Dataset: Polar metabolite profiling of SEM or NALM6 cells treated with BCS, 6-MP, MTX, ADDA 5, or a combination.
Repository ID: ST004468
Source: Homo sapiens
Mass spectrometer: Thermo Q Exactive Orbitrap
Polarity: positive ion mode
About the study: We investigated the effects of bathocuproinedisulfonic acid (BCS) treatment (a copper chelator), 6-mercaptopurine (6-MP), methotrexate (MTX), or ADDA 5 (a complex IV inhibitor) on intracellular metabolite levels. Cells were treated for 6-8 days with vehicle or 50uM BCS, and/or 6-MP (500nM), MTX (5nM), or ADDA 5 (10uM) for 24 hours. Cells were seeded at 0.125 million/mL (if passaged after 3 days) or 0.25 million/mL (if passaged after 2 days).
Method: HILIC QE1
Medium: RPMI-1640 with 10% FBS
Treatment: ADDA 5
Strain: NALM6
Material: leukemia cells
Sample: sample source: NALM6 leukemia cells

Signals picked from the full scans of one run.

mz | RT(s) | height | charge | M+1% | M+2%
172.106 | 239 | 1.5e6 | - | - | -
126.101 | 240 | 8.1e5 | - | - | -
100.063 | 243 | 2.6e6 | - | - | -
180.065 | 243 | 2.6e6 | 1 | 11 | -
99.079 | 243 | 1.8e6 | - | - | -
175.110 | 243 | 1.3e6 | - | - | -
117.085 | 245 | 5.1e6 | 1 | 4 | -
289.055 | 250 | 4.1e6 | 1 | 13 | -
192.086 | 250 | 1.2e6 | 1 | 7 | -
809.977 | 251 | 6.3e6 | - | - | -
156.065 | 251 | 1.2e6 | 1 | 9 | -
336.023 | 253 | 8.8e5 | - | - | -
254.124 | 253 | 8.2e5 | 1 | 8 | -
201.087 | 255 | 7.1e6 | 1 | 8 | -
278.086 | 255 | 1.5e6 | 1 | 12 | -
184.060 | 255 | 1.2e6 | 1 | 8 | -
157.060 | 255 | 9.8e5 | - | - | -
810.980 | 256 | 2.3e6 | 1 | 66 | 19
125.071 | 256 | 1.0e6 | 1 | 7 | -
98.071 | 259 | 9.1e6 | 1 | 4 | -
123.079 | 259 | 2.5e6 | - | - | -
125.084 | 259 | 1.7e6 | - | - | -
99.079 | 259 | 1.6e6 | - | - | -
100.063 | 259 | 1.3e6 | - | - | -
140.081 | 259 | 8.6e5 | - | - | -
82.052 | 259 | 8.4e5 | - | - | -
183.076 | 261 | 1.3e6 | 1 | 9 | -
148.060 | 263 | 3.9e6 | 1 | 6 | -
124.082 | 266 | 7.7e5 | - | - | -
120.065 | 267 | 1.7e6 | - | - | -
186.076 | 269 | 1.6e7 | 1 | 9 | 1
168.065 | 269 | 4.9e6 | 1 | 8 | -
138.055 | 271 | 1.5e6 | 1 | 7 | -
173.092 | 274 | 1.4e7 | 1 | 7 | -
92.110 | 274 | 1.9e6 | - | - | -
124.082 | 274 | 1.1e6 | - | - | -
155.081 | 274 | 1.1e6 | - | - | -
111.055 | 277 | 2.5e6 | - | - | -
275.123 | 277 | 2.4e6 | 1 | 11 | -
202.071 | 277 | 1.4e6 | 1 | 8 | -
364.989 | 277 | 9.6e5 | - | - | -
100.063 | 278 | 1.3e6 | - | - | -
204.086 | 278 | 8.3e5 | 1 | 9 | -
125.084 | 280 | 1.8e6 | - | - | -
124.083 | 280 | 9.0e5 | - | - | -
111.055 | 282 | 3.6e6 | 1 | 8 | -
129.066 | 282 | 1.7e6 | - | - | -
98.071 | 283 | 6.3e6 | - | - | -
241.027 | 283 | 5.0e6 | 1 | 11 | -
414.005 | 290 | 5.3e7 | 1 | 16 | 8
124.087 | 291 | 1.7e8 | - | - | -
125.084 | 291 | 1.7e6 | - | - | -
378.968 | 291 | 1.1e6 | - | - | -
98.071 | 293 | 8.9e6 | - | - | -
255.043 | 293 | 3.9e6 | 1 | 11 | -
438.059 | 294 | 1.3e7 | 1 | 20 | 3
415.098 | 294 | 4.4e6 | 1 | 18 | 4
171.076 | 294 | 1.2e6 | - | - | -
92.110 | 296 | 2.7e6 | - | - | -
287.087 | 296 | 1.2e6 | 1 | 13 | -
132.102 | 298 | 1.6e7 | 1 | 7 | -
139.119 | 298 | 1.2e7 | - | - | -
86.096 | 298 | 5.0e6 | - | - | -
158.044 | 298 | 4.2e6 | - | - | -
124.082 | 298 | 1.4e6 | - | - | -
104.070 | 298 | 1.2e6 | - | - | -
118.086 | 299 | 8.4e6 | 1 | 6 | -
231.097 | 299 | 3.0e6 | 1 | 12 | -
337.031 | 299 | 2.7e6 | 1 | 15 | 10
192.086 | 299 | 2.5e6 | 1 | 8 | -
168.011 | 299 | 8.8e5 | - | - | -
418.960 | 301 | 2.6e6 | 1 | 17 | -
138.048 | 301 | 1.9e6 | - | - | -
88.076 | 302 | 1.6e6 | - | - | -
112.050 | 304 | 1.9e6 | - | - | -
245.065 | 304 | 1.3e6 | 1 | 13 | -
156.072 | 306 | 1.4e7 | - | - | -
127.061 | 306 | 1.2e7 | 1 | 4 | -
158.044 | 306 | 6.2e6 | 1 | 8 | -
138.048 | 306 | 4.8e6 | - | - | -
250.092 | 306 | 2.7e6 | 1 | 9 | -
263.076 | 306 | 2.6e6 | 1 | 10 | -
133.031 | 309 | 1.2e6 | - | - | -
156.072 | 310 | 1.6e7 | - | - | -
196.060 | 310 | 6.6e6 | 1 | 9 | -
150.058 | 310 | 6.3e6 | 1 | 6 | 5
138.048 | 310 | 5.5e6 | - | - | -
102.055 | 310 | 3.3e6 | - | - | -
188.070 | 310 | 2.6e6 | 1 | 11 | -
214.071 | 310 | 2.0e6 | 1 | 10 | -
199.107 | 310 | 1.5e6 | - | - | -
205.097 | 310 | 1.5e6 | 1 | 12 | -
216.134 | 310 | 1.1e6 | - | - | -
109.063 | 310 | 8.6e5 | - | - | -
100.063 | 314 | 1.1e6 | - | - | -
216.086 | 317 | 2.1e7 | 1 | 9 | 1
203.102 | 317 | 6.5e6 | 1 | 9 | -
198.076 | 317 | 1.4e6 | - | - | -
138.055 | 317 | 1.3e6 | - | - | -
102.055 | 322 | 8.1e6 | - | - | -
113.023 | 322 | 7.5e5 | - | - | -
222.097 | 323 | 1.7e6 | 1 | 10 | -
319.065 | 323 | 9.8e5 | 1 | 16 | -
836.914 | 323 | 8.0e5 | - | - | -
380.090 | 326 | 8.7e5 | 1 | 20 | -
102.055 | 330 | 1.2e7 | 1 | 4 | -
90.055 | 330 | 1.3e6 | - | - | -
159.076 | 331 | 3.7e6 | - | - | -
141.066 | 334 | 6.3e6 | 1 | 6 | -
130.159 | 338 | 7.8e5 | 1 | 12 | -
124.087 | 344 | 1.0e8 | - | - | -
158.154 | 346 | 3.5e6 | - | - | -
152.056 | 347 | 2.6e6 | 1 | 5 | -
182.190 | 347 | 1.3e6 | 1 | 14 | -
233.076 | 349 | 1.0e6 | - | - | -
124.098 | 349 | 7.3e5 | - | - | -
124.082 | 351 | 9.6e5 | - | - | -
124.087 | 352 | 1.2e8 | - | - | -
98.071 | 352 | 4.1e6 | - | - | -
77.091 | 352 | 1.1e6 | - | - | -
124.099 | 355 | 2.8e6 | - | - | -
178.122 | 360 | 2.0e6 | 1 | 12 | -
124.082 | 360 | 1.6e6 | - | - | -
123.079 | 360 | 1.1e6 | - | - | -
241.154 | 360 | 9.1e5 | 1 | 14 | -
124.099 | 362 | 1.0e6 | - | - | -
158.154 | 370 | 6.2e6 | 1 | 9 | -
271.092 | 373 | 8.9e5 | - | - | -
120.065 | 375 | 2.3e7 | 1 | 5 | -
229.081 | 375 | 1.1e7 | 1 | 9 | -
282.083 | 375 | 4.7e6 | 1 | 10 | -
257.076 | 375 | 2.2e6 | 1 | 12 | -
273.071 | 375 | 9.9e5 | - | - | -
258.060 | 375 | 9.3e5 | - | - | -
454.055 | 375 | 8.0e5 | 1 | 16 | 21
116.070 | 376 | 5.6e7 | 1 | 6 | -
122.084 | 376 | 7.2e6 | - | - | -
157.060 | 376 | 7.1e6 | 1 | 7 | -
102.055 | 376 | 3.2e6 | - | - | -
139.050 | 376 | 3.1e6 | 1 | 8 | -
275.087 | 376 | 2.3e6 | 1 | 14 | -
303.082 | 376 | 1.5e6 | 1 | 13 | -
219.097 | 376 | 1.1e6 | - | - | -
70.065 | 376 | 1.0e6 | - | - | -
306.081 | 376 | 8.9e5 | 1 | 16 | -
217.081 | 378 | 3.0e6 | 1 | 8 | -
378.139 | 378 | 1.9e6 | 1 | 19 | -
538.004 | 378 | 1.8e6 | 1 | 25 | 12
316.066 | 378 | 1.4e6 | 1 | 10 | -
187.071 | 378 | 1.2e6 | - | - | -
127.050 | 378 | 1.1e6 | - | - | -
319.065 | 378 | 8.4e5 | - | - | -
201.087 | 378 | 8.1e5 | - | - | -
276.071 | 378 | 7.4e5 | - | - | -
125.084 | 379 | 2.0e6 | - | - | -
430.091 | 379 | 1.5e6 | 1 | 28 | -
256.092 | 379 | 8.1e5 | - | - | -
690.014 | 379 | 7.5e5 | 1 | 36 | -
191.102 | 383 | 1.8e6 | - | - | -
173.055 | 386 | 8.4e5 | - | - | -
263.076 | 387 | 1.8e7 | 1 | 11 | 2
192.108 | 387 | 1.2e7 | - | - | -
245.065 | 387 | 7.4e6 | 1 | 11 | -
182.081 | 387 | 6.5e6 | 1 | 10 | -
247.092 | 387 | 3.9e6 | - | - | -
145.099 | 387 | 3.4e6 | - | - | -
174.084 | 387 | 2.8e6 | - | - | -
274.103 | 387 | 2.0e6 | 1 | 11 | 8
165.054 | 387 | 1.8e6 | 1 | 10 | -
222.097 | 387 | 1.6e6 | - | - | -
83.060 | 387 | 1.2e6 | - | - | -
188.101 | 387 | 1.0e6 | - | - | -
164.055 | 387 | 9.4e5 | - | - | -
115.039 | 387 | 9.0e5 | - | - | -
208.045 | 387 | 9.0e5 | - | - | -
382.134 | 387 | 8.5e5 | - | - | -
123.044 | 387 | 7.3e5 | - | - | -
250.092 | 389 | 3.1e6 | 1 | 11 | -
232.081 | 389 | 2.7e6 | 1 | 10 | -
415.080 | 389 | 2.4e6 | 1 | 15 | -
192.086 | 389 | 2.2e6 | 1 | 8 | -
292.102 | 389 | 2.2e6 | 1 | 11 | -
433.091 | 389 | 2.2e6 | 1 | 20 | -
136.075 | 389 | 2.0e6 | 1 | 11 | -
202.071 | 389 | 1.3e6 | - | - | -
285.058 | 389 | 1.2e6 | - | - | -
760.584 | 389 | 1.1e6 | - | - | -
304.066 | 389 | 1.1e6 | 1 | 18 | -
156.029 | 389 | 1.1e6 | - | - | -
359.108 | 389 | 9.9e5 | 1 | 16 | -
322.076 | 389 | 9.7e5 | 1 | 13 | -
190.034 | 389 | 8.7e5 | - | - | -
189.087 | 391 | 7.2e6 | 1 | 8 | -
162.112 | 391 | 4.3e6 | 1 | 7 | -
261.108 | 391 | 2.9e6 | 1 | 13 | -
171.076 | 391 | 2.8e6 | 1 | 9 | 8
249.108 | 391 | 2.6e6 | 1 | 9 | -
141.065 | 391 | 8.7e5 | - | - | -
142.050 | 391 | 7.3e5 | - | - | -
98.071 | 392 | 1.1e7 | - | - | -
153.066 | 392 | 7.7e5 | - | - | -
123.079 | 392 | 7.6e5 | - | - | -
124.082 | 394 | 1.0e6 | - | - | -
230.027 | 395 | 3.0e6 | 1 | 7 | -
234.097 | 395 | 1.1e6 | - | - | -
329.061 | 395 | 9.6e5 | - | - | -
124.087 | 397 | 2.4e8 | 1 | 6 | -
125.084 | 397 | 2.4e6 | - | - | -
153.077 | 397 | 9.4e5 | - | - | -
166.053 | 400 | 4.8e6 | 1 | 6 | -
149.026 | 400 | 8.2e5 | - | - | -
172.067 | 402 | 2.4e6 | - | - | -
278.086 | 407 | 2.2e6 | 1 | 11 | -
225.048 | 408 | 2.0e6 | 1 | 8 | -
121.039 | 408 | 1.1e6 | - | - | -
203.066 | 410 | 5.2e7 | 1 | 8 | 1
144.065 | 410 | 9.7e5 | - | - | -
98.071 | 412 | 8.9e6 | 1 | 5 | -
99.079 | 412 | 2.2e6 | - | - | -
85.039 | 412 | 9.0e5 | - | - | -
185.055 | 413 | 2.5e7 | 1 | 8 | 1
167.045 | 413 | 1.1e7 | 1 | 8 | -
137.034 | 413 | 8.1e6 | - | - | -
155.045 | 413 | 3.1e6 | 1 | 7 | -
252.107 | 413 | 7.5e5 | - | - | -
323.012 | 415 | 3.0e6 | 1 | 7 | 10
178.071 | 415 | 1.8e6 | - | - | -
247.057 | 415 | 1.6e6 | - | - | -
187.071 | 415 | 1.4e6 | 1 | 12 | -
319.005 | 415 | 1.2e6 | - | - | -
122.081 | 415 | 1.2e6 | - | - | -
248.076 | 415 | 1.2e6 | 1 | 12 | -
294.081 | 415 | 7.3e5 | - | - | -
192.050 | 416 | 2.3e6 | - | - | -
217.081 | 421 | 2.7e6 | 1 | 8 | -
296.131 | 421 | 2.1e6 | - | - | -
162.076 | 421 | 1.8e6 | - | - | -
216.086 | 421 | 1.1e6 | - | - | -
262.092 | 421 | 1.0e6 | - | - | -
171.112 | 421 | 9.1e5 | - | - | -
293.097 | 421 | 7.5e5 | - | - | -
253.104 | 429 | 1.9e6 | 1 | 18 | -
202.034 | 432 | 1.7e6 | 1 | 8 | -
304.066 | 432 | 9.8e5 | - | - | -
257.076 | 437 | 9.4e5 | - | - | -
124.082 | 441 | 1.2e6 | - | - | -
165.087 | 444 | 3.0e6 | 1 | 6 | -
194.066 | 444 | 1.7e6 | - | - | -
150.076 | 444 | 1.6e6 | - | - | -
238.092 | 444 | 1.4e6 | 1 | 10 | -
231.097 | 444 | 8.5e5 | - | - | -
208.081 | 444 | 8.3e5 | - | - | -
166.071 | 444 | 8.1e5 | - | - | -
220.081 | 444 | 7.4e5 | - | - | -
219.097 | 445 | 6.9e6 | 1 | 9 | -
201.087 | 445 | 1.3e6 | - | - | -
206.102 | 445 | 8.2e5 | - | - | -
232.042 | 445 | 8.0e5 | - | - | -
102.055 | 447 | 2.5e6 | - | - | -
100.063 | 450 | 1.4e6 | - | - | -
441.162 | 453 | 1.3e7 | 1 | 21 | 3
147.028 | 453 | 8.0e5 | - | - | -
412.117 | 455 | 3.5e6 | 1 | 14 | -
411.120 | 455 | 9.1e5 | - | - | -
258.121 | 455 | 8.0e5 | - | - | -
258.110 | 457 | 2.8e8 | 1 | 9 | 1
132.076 | 457 | 9.4e7 | 1 | 0 | -
132.065 | 457 | 4.5e7 | 1 | 6 | 1
233.076 | 457 | 1.2e7 | 1 | 8 | 1
120.065 | 457 | 8.8e6 | 1 | 6 | -
118.086 | 457 | 4.8e6 | 1 | 5 | -
133.080 | 457 | 4.4e6 | 1 | 10 | -
125.076 | 457 | 3.8e6 | - | - | -
212.095 | 457 | 3.6e6 | 1 | 8 | 5
215.066 | 457 | 3.2e6 | 1 | 11 | -
104.107 | 457 | 2.8e6 | - | - | -
711.069 | 457 | 2.7e6 | 1 | 9 | 110
715.063 | 457 | 2.6e6 | - | - | -
184.073 | 457 | 2.4e6 | 1 | 6 | -
90.055 | 457 | 2.1e6 | - | - | -
86.060 | 457 | 1.9e6 | - | - | -
280.091 | 457 | 1.8e6 | - | - | -
74.096 | 457 | 1.4e6 | - | - | -
709.072 | 457 | 1.4e6 | - | - | -
717.060 | 457 | 1.3e6 | - | - | -
338.050 | 457 | 1.2e6 | - | - | -
340.047 | 457 | 1.2e6 | - | - | -
114.066 | 457 | 1.2e6 | - | - | -
114.055 | 457 | 1.2e6 | - | - | -
296.097 | 457 | 1.1e6 | - | - | -
133.073 | 457 | 9.6e5 | - | - | -
446.053 | 457 | 9.5e5 | - | - | -
174.039 | 457 | 9.4e5 | - | - | -
444.056 | 457 | 8.8e5 | - | - | -
259.107 | 457 | 8.3e5 | - | - | -
74.060 | 457 | 8.0e5 | - | - | -
124.999 | 457 | 7.9e5 | - | - | -
305.097 | 457 | 7.6e5 | - | - | -
124.082 | 460 | 1.1e6 | - | - | -
203.066 | 465 | 4.8e7 | 1 | 8 | 1
185.055 | 465 | 1.1e7 | 1 | 7 | -
90.055 | 465 | 4.7e6 | 1 | 4 | -
167.045 | 465 | 3.6e6 | 1 | 8 | -
225.048 | 465 | 1.9e6 | 1 | 7 | -
94.062 | 465 | 1.3e6 | - | - | -
323.094 | 465 | 1.2e6 | - | - | -
159.076 | 465 | 1.1e6 | - | - | -
319.063 | 465 | 9.7e5 | - | - | -
258.091 | 465 | 8.9e5 | - | - | -
191.066 | 465 | 8.7e5 | - | - | -
124.082 | 468 | 1.1e6 | - | - | -
170.057 | 471 | 3.9e6 | - | - | -
268.102 | 471 | 2.2e6 | - | - | -
345.056 | 471 | 2.1e6 | 1 | 13 | -
348.070 | 471 | 1.8e6 | 1 | 11 | -
155.045 | 471 | 9.7e5 | - | - | -
336.091 | 471 | 8.2e5 | - | - | -
125.090 | 474 | 4.9e6 | - | - | -
84.044 | 476 | 1.9e6 | - | - | -
664.115 | 478 | 1.1e7 | 1 | 24 | 6
123.055 | 478 | 2.1e6 | 1 | 6 | -
146.092 | 479 | 2.2e6 | - | - | -
101.071 | 479 | 1.1e6 | - | - | -
706.009 | 479 | 8.8e5 | 1 | 27 | 14
147.076 | 482 | 7.2e7 | - | - | -
126.022 | 482 | 5.7e6 | - | - | -
104.107 | 482 | 5.6e6 | 1 | 6 | -
124.082 | 484 | 1.0e6 | - | - | -
147.076 | 489 | 1.2e8 | 1 | 6 | 1
126.022 | 489 | 1.3e7 | 1 | 2 | 5
98.071 | 489 | 6.5e6 | - | - | -
148.073 | 489 | 1.1e6 | - | - | -
125.084 | 490 | 1.5e6 | - | - | -
124.082 | 490 | 1.1e6 | - | - | -
124.083 | 492 | 9.2e5 | - | - | -
147.082 | 492 | 7.3e5 | - | - | -
98.071 | 495 | 5.9e6 | - | - | -
268.102 | 495 | 2.8e6 | 1 | 10 | -
247.092 | 495 | 9.5e5 | - | - | -
249.108 | 497 | 4.3e6 | - | - | -
131.053 | 497 | 4.3e6 | - | - | -
104.107 | 497 | 4.1e6 | - | - | -
361.057 | 497 | 3.1e6 | 1 | 12 | -
192.050 | 497 | 1.4e6 | - | - | -
378.083 | 497 | 1.0e6 | - | - | -
361.182 | 497 | 8.5e5 | - | - | -
368.082 | 499 | 8.0e6 | 1 | 13 | 3
233.076 | 499 | 5.2e6 | 1 | 8 | -
333.086 | 499 | 4.6e6 | 1 | 13 | 5
177.039 | 499 | 3.7e6 | 1 | 7 | 8
218.065 | 499 | 2.3e6 | 1 | 10 | -
383.038 | 499 | 2.3e6 | 1 | 15 | -
373.037 | 499 | 1.6e6 | 1 | 16 | -
232.081 | 499 | 1.2e6 | 1 | 6 | 33
336.090 | 499 | 1.1e6 | - | - | -
202.071 | 499 | 1.0e6 | - | - | -
351.055 | 499 | 9.6e5 | - | - | -
141.018 | 499 | 8.4e5 | - | - | -
174.039 | 499 | 8.3e5 | - | - | -
232.042 | 499 | 8.2e5 | - | - | -
215.066 | 499 | 7.6e5 | - | - | -
263.087 | 500 | 3.0e7 | 1 | 10 | 1
133.060 | 500 | 1.7e7 | 1 | 4 | -
245.076 | 500 | 3.1e6 | 1 | 9 | -
87.055 | 500 | 1.6e6 | - | - | -
191.066 | 500 | 1.4e6 | - | - | -
116.034 | 500 | 1.3e6 | - | - | -
166.071 | 500 | 1.2e6 | - | - | -
206.066 | 500 | 1.1e6 | - | - | -
322.076 | 500 | 7.4e5 | - | - | -
84.044 | 503 | 5.8e6 | - | - | -
250.092 | 503 | 2.2e6 | 1 | 7 | -
294.081 | 503 | 2.0e6 | 1 | 10 | -
102.055 | 508 | 1.3e7 | 1 | 5 | -
124.082 | 508 | 8.6e5 | - | - | -
148.068 | 508 | 7.9e5 | - | - | -
148.060 | 510 | 3.4e8 | 1 | 6 | 1
84.044 | 510 | 1.7e7 | 1 | 5 | -
154.074 | 510 | 3.3e6 | - | - | -
184.064 | 510 | 2.4e6 | - | - | -
184.063 | 510 | 1.5e6 | - | - | -
184.080 | 510 | 1.3e6 | - | - | -
184.073 | 511 | 4.0e8 | 1 | 5 | 1
130.050 | 511 | 7.7e7 | - | - | -
367.139 | 511 | 1.9e7 | 1 | 12 | 2
206.055 | 511 | 4.9e6 | 1 | 7 | -
171.076 | 511 | 2.9e6 | - | - | -
148.066 | 511 | 2.5e6 | - | - | -
148.055 | 511 | 2.0e6 | - | - | -
125.000 | 511 | 1.9e6 | - | - | -
99.079 | 511 | 1.8e6 | - | - | -
149.057 | 511 | 1.3e6 | - | - | -
185.070 | 511 | 1.3e6 | - | - | -
148.053 | 511 | 1.1e6 | - | - | -
136.063 | 511 | 8.3e5 | - | - | -
389.120 | 511 | 7.7e5 | - | - | -
98.071 | 513 | 6.0e6 | 1 | 5 | -
100.063 | 515 | 2.4e6 | 1 | 4 | -
76.039 | 515 | 9.0e5 | - | - | -
216.063 | 516 | 2.8e6 | - | - | -
